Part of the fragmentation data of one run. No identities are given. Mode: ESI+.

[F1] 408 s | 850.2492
data = [
    (355.0705,10000),
    (371.1069,4949),
    (429.0907,4473),
    (445.1228,3623),
    (356.0726,3479),
    (341.0204,2588),
    (223.0615,2568),
    (372.1005,2008),
    (430.0901,1615),
    (648.5807,1532),
    (446.1201,1511),
    (281.0501,1470),
    (361.0334,1449),
    (359.0342,1407)
]

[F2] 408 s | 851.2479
data = [
    (355.0743,10000),
    (299.0599,4124),
    (445.1226,3989),
    (372.1044,3611),
    (429.0901,3396),
    (357.0698,2615),
    (281.0509,2399),
    (371.0953,2345),
    (356.0733,2318),
    (223.0676,1752),
    (282.0541,1725),
    (359.0215,1564),
    (687.6068,1564),
    (373.0924,1428)
]

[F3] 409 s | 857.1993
data = [
    (855.2040,10000),
    (857.2034,4485),
    (355.0710,2255),
    (647.5800,1250),
    (357.0821,1005),
    (299.1306,980),
    (358.0602,980),
    (373.0953,907),
    (625.3026,883),
    (854.5557,883),
    (688.5588,858),
    (729.3464,858),
    (446.1282,833),
    (647.5481,833)
]

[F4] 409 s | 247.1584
data = [
    (124.0884,10000),
    (148.0867,1819),
    (206.1478,1794),
    (125.0937,903),
    (107.0614,415),
    (189.1125,415),
    (165.1120,391),
    (212.1547,378),
    (80.9398,342),
    (185.8876,269),
    (181.9661,232)
]

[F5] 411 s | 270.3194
data = [
    (270.3156,10000),
    (186.2234,1783),
    (254.2467,1344),
    (184.2082,1008),
    (254.1707,620)
]

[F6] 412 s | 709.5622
data = [
    (341.2115,10000),
    (82.9445,7389),
    (80.9466,6519),
    (663.4716,4130),
    (647.5601,3565),
    (707.5096,3433),
    (342.2069,3346),
    (607.3998,3043),
    (648.5646,3043),
    (649.5612,2956),
    (608.4028,2478),
    (551.3248,2130),
    (664.4332,2087),
    (131.0779,1956)
]

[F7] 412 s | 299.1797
data = [
    (299.1837,10000),
    (253.1850,1376),
    (184.8884,1282),
    (200.2102,979),
    (78.9779,886),
    (252.8755,723),
    (255.2453,420)
]

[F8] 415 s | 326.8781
data = [
    (311.0703,10000),
    (261.8933,3155),
    (298.0414,2999),
    (233.8960,2692),
    (206.9003,2461),
    (281.1020,2461),
    (285.0804,2461),
    (258.8203,2385),
    (296.0407,2308),
    (297.0525,2308),
    (313.0615,2308),
    (256.8886,2076),
    (248.0760,1693),
    (321.8588,1615)
]

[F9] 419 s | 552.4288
data = [
    (550.6260,10000),
    (298.3458,926),
    (460.3527,432),
    (344.7999,372),
    (195.0671,337),
    (278.8281,329),
    (223.1391,320),
    (199.1471,311),
    (508.9363,311),
    (310.1249,303),
    (124.1150,294),
    (145.1016,294),
    (159.1171,285),
    (323.2642,277)
]

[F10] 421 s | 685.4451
data = [
    (683.4148,10000),
    (557.2953,9560),
    (191.1447,9337),
    (603.1011,8890),
    (399.0462,8443),
    (149.1366,8226),
    (184.8889,7779),
    (352.3204,7556),
    (245.1812,7336),
    (683.5236,7336),
    (91.9811,7112),
    (328.2619,7112),
    (400.8040,7112),
    (450.1226,7112)
]

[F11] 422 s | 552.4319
data = [
    (550.6276,10000),
    (460.3747,529),
    (383.0105,456),
    (80.9480,356),
    (226.2180,347),
    (194.1064,328),
    (290.8725,328),
    (549.6875,301),
    (294.8239,292),
    (158.9654,283),
    (227.1839,283),
    (299.3505,274),
    (382.9822,274),
    (385.2959,274)
]

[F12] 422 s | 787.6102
data = [
    (184.0743,10000),
    (647.5518,4146),
    (787.6121,3928),
    (185.0787,1277),
    (648.5662,1085),
    (727.5723,1012),
    (783.5895,940),
    (663.4706,844),
    (783.5325,819),
    (504.9771,795),
    (530.0213,795),
    (673.6207,795),
    (783.7104,795),
    (236.8858,771)
]

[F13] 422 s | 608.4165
data = [
    (608.4188,10000),
    (605.4365,2280),
    (190.9031,2150),
    (438.1998,1661),
    (299.0722,1564),
    (605.5892,1302),
    (216.9275,1238),
    (335.8837,1042),
    (352.8020,1042),
    (571.5054,1042),
    (140.0684,1010),
    (565.5516,1010),
    (163.1794,945),
    (566.5591,945)
]

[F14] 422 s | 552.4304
data = [
    (550.6302,10000),
    (460.3732,949),
    (406.7493,439),
    (531.9454,385),
    (285.0231,376),
    (161.1316,358),
    (83.0881,349),
    (157.1038,349),
    (253.1999,331),
    (418.2445,322),
    (147.1162,313),
    (248.8665,313),
    (282.8191,313),
    (298.3553,295)
]

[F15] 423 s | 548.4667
data = [
    (545.4150,10000),
    (545.4801,9424),
    (460.3652,9038),
    (209.1305,7690),
    (422.0481,7114),
    (383.1671,6729),
    (109.1018,6538),
    (256.8273,6348),
    (312.9399,5771),
    (316.1932,5576),
    (464.3076,5576),
    (210.1416,5386),
    (211.0956,5386),
    (242.9625,5386)
]

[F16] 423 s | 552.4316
data = [
    (550.6291,10000),
    (460.3718,1039),
    (159.1158,793),
    (171.1143,737),
    (549.6140,659),
    (195.1190,603),
    (80.9488,581),
    (373.1410,536),
    (437.1884,514),
    (115.0586,503),
    (251.1431,414),
    (271.2414,402),
    (549.3196,402),
    (296.3328,380)
]

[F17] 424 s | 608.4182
data = [
    (608.4192,10000),
    (283.2615,1409),
    (206.1199,1301),
    (138.9062,1111),
    (436.1862,1084),
    (559.3270,1003),
    (309.2020,922),
    (365.1906,840),
    (381.3079,813),
    (529.9186,759),
    (282.2662,732),
    (606.4003,732),
    (605.4382,704),
    (260.0123,651)
]

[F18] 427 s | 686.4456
data = [
    (317.2154,10000),
    (410.7606,9093),
    (552.0031,8544),
    (353.1633,8002),
    (114.0651,7272),
    (313.1479,7272),
    (419.0012,7272),
    (684.2076,7272),
    (471.1031,7089),
    (125.0195,6181),
    (187.9942,6181),
    (350.2734,5819),
    (642.7901,5819),
    (356.0696,5636)
]

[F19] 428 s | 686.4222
data = [
    (325.1273,10000),
    (683.4249,8574),
    (569.4072,7320),
    (369.3500,6609),
    (494.0946,6609),
    (272.1988,6426),
    (188.9075,6249),
    (516.9091,6071),
    (551.1860,6071),
    (645.5132,5893),
    (190.9007,5713),
    (337.1686,5713),
    (649.8950,5178),
    (353.2642,5000)
]

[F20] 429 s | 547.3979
data = [
    (305.1459,10000),
    (545.3881,8130),
    (298.3472,6704),
    (307.1219,6152),
    (490.3988,4614),
    (226.9556,3845),
    (181.0826,3625),
    (545.3473,3625),
    (80.9498,3516),
    (299.3435,3516),
    (528.4656,3516),
    (545.4692,3516),
    (82.9441,3296),
    (330.7906,3186)
]

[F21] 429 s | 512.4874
data = [
    (283.2661,10000),
    (254.2504,4412),
    (282.2772,4053),
    (256.2625,3130),
    (284.2682,2719),
    (226.9518,2564),
    (284.0154,2360),
    (90.9754,2206),
    (257.2658,2206),
    (311.2888,2052),
    (87.9751,1795),
    (141.0641,1743),
    (380.7449,1641),
    (175.0089,1539)
]

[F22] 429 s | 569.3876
data = [
    (569.3876,10000),
    (284.8225,1438),
    (216.9240,1307),
    (158.9665,1242),
    (146.9069,1177),
    (284.2981,1177),
    (567.6277,1144),
    (375.2558,1111),
    (567.3834,1111),
    (167.0330,1078),
    (460.7973,1078),
    (253.8623,1046),
    (312.3355,1046),
    (345.2349,980)
]

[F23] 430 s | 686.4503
data = [
    (686.4404,10000),
    (87.0462,1024),
    (280.9987,850),
    (332.1140,850),
    (178.9990,785),
    (218.9187,741),
    (454.9125,697),
    (473.0829,697),
    (610.4241,697),
    (175.9530,675),
    (298.9062,675),
    (482.1423,675),
    (684.4497,675),
    (569.3809,654)
]

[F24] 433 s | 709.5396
data = [
    (663.4557,10000),
    (341.2163,9888),
    (608.3914,9559),
    (551.3366,7225),
    (607.3876,5000),
    (707.5219,4779),
    (139.9922,4333),
    (132.9855,4224),
    (552.3293,4112),
    (82.9427,4001),
    (342.2042,3889),
    (450.1292,3445),
    (268.8478,3333),
    (298.8646,2889)
]

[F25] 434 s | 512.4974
data = [
    (512.5031,10000),
    (283.2632,2710),
    (256.2717,1141),
    (510.2577,1046),
    (284.2689,1014),
    (216.9243,872),
    (471.0011,792),
    (335.2646,745),
    (226.9532,713),
    (510.8459,666),
    (330.9483,570),
    (342.7725,475),
    (218.9125,460),
    (310.3140,428)
]

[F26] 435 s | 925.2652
data = [
    (355.0752,10000),
    (371.1025,9751),
    (445.1290,6519),
    (429.0952,6240),
    (356.0691,4819),
    (372.1020,4541),
    (446.1292,3984),
    (359.0323,3230),
    (430.0867,2729),
    (223.0685,2340),
    (357.0680,2089),
    (445.0854,1532),
    (297.8051,1337),
    (925.2781,1254)
]

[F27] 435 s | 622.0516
data = [
    (226.9592,10000),
    (318.0298,5587),
    (109.1032,4852),
    (274.9391,4852),
    (281.8483,4852),
    (311.0045,4852),
    (437.1934,4852),
    (583.1755,4852),
    (463.0252,4411),
    (618.3927,4411),
    (620.5300,4411),
    (329.9696,4263),
    (287.9536,4117),
    (311.9513,4117)
]

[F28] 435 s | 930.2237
data = [
    (930.2223,10000),
    (357.0680,4548),
    (430.0897,2952),
    (356.0851,2327),
    (355.0731,2048),
    (298.0878,1979),
    (373.0963,1909),
    (370.7878,1632),
    (440.9619,1597),
    (361.0233,1562),
    (432.0872,1528),
    (286.0085,1423),
    (149.0527,1389),
    (371.1010,1320)
]

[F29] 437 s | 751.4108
data = [
    (709.3810,10000),
    (710.3866,6035),
    (711.3805,5635),
    (712.3990,3601),
    (654.3240,1766),
    (226.9522,1700),
    (156.9941,1666),
    (393.1766,1500),
    (184.0769,1300),
    (165.0944,1200),
    (693.3395,1166),
    (345.0615,1133),
    (434.8370,1133),
    (711.3296,1133)
]

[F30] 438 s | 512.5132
data = [
    (512.5067,10000),
    (283.2598,1545),
    (299.1466,1096),
    (96.9236,1011),
    (317.9245,1011),
    (509.5484,955),
    (218.9331,927),
    (256.1303,843),
    (465.7671,843),
    (284.3019,815),
    (158.9968,787),
    (162.9999,787),
    (323.1570,787),
    (256.2661,759)
]

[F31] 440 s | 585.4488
data = [
    (585.4439,10000),
    (311.2919,1053),
    (184.8875,983),
    (226.9548,965),
    (418.9278,684),
    (392.8613,667),
    (300.3068,649),
    (168.0395,632),
    (352.9058,579),
    (190.9063,544),
    (520.6384,526),
    (80.9464,509),
    (244.8255,491),
    (565.0780,474)
]

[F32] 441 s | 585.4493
data = [
    (585.4456,10000),
    (197.1123,966),
    (90.9748,941),
    (444.3861,941),
    (340.0499,916),
    (254.8885,842),
    (158.9673,817),
    (156.1382,792),
    (420.7906,792),
    (180.0697,743),
    (321.1303,743),
    (381.8333,743),
    (500.3926,718),
    (226.9471,643)
]

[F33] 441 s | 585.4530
data = [
    (585.4467,10000),
    (80.9479,1188),
    (325.0080,1166),
    (190.9046,1144),
    (352.8895,1144),
    (415.9459,1031),
    (216.9319,964),
    (188.9935,785),
    (149.0190,762),
    (583.4907,762),
    (429.8535,740),
    (256.1276,718),
    (402.7284,695),
    (530.2752,673)
]

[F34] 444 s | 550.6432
data = [
    (298.3476,10000),
    (124.0871,3006),
    (303.7906,2936),
    (296.3263,2867),
    (374.0755,2726),
    (482.9566,2726),
    (195.1178,2658),
    (216.9187,2378),
    (511.2774,2027),
    (228.9558,1958),
    (381.7227,1958),
    (90.9783,1888),
    (299.3517,1888),
    (287.3130,1818)
]

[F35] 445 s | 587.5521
data = [
    (587.5444,10000),
    (585.4595,949),
    (89.0606,475),
    (328.8499,450),
    (290.9960,412),
    (318.7906,412),
    (216.9112,399),
    (402.7166,362),
    (80.9523,349),
    (408.0084,337),
    (352.0971,325),
    (585.5230,312),
    (252.8793,300),
    (457.0759,300)
]

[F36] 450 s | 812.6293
data = [
    (184.0748,10000),
    (185.0753,915),
    (124.9973,589),
    (809.6027,454),
    (762.6465,369),
    (808.6066,341),
    (166.0639,305),
    (220.9405,298),
    (220.0016,284),
    (604.5303,284),
    (327.2664,255),
    (566.2996,255),
    (181.1218,234),
    (746.6540,234)
]

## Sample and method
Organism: Homo sapiens
Instrument: maXis
Preparation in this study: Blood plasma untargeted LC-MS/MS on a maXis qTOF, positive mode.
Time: 120 min after dosing
Method: LC-MS/MS positive mode maXis
Material: blood plasma
Treatment: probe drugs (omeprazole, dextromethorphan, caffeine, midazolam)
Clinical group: after antibiotics
Title: INN - Drug Metabolism Blood
Repository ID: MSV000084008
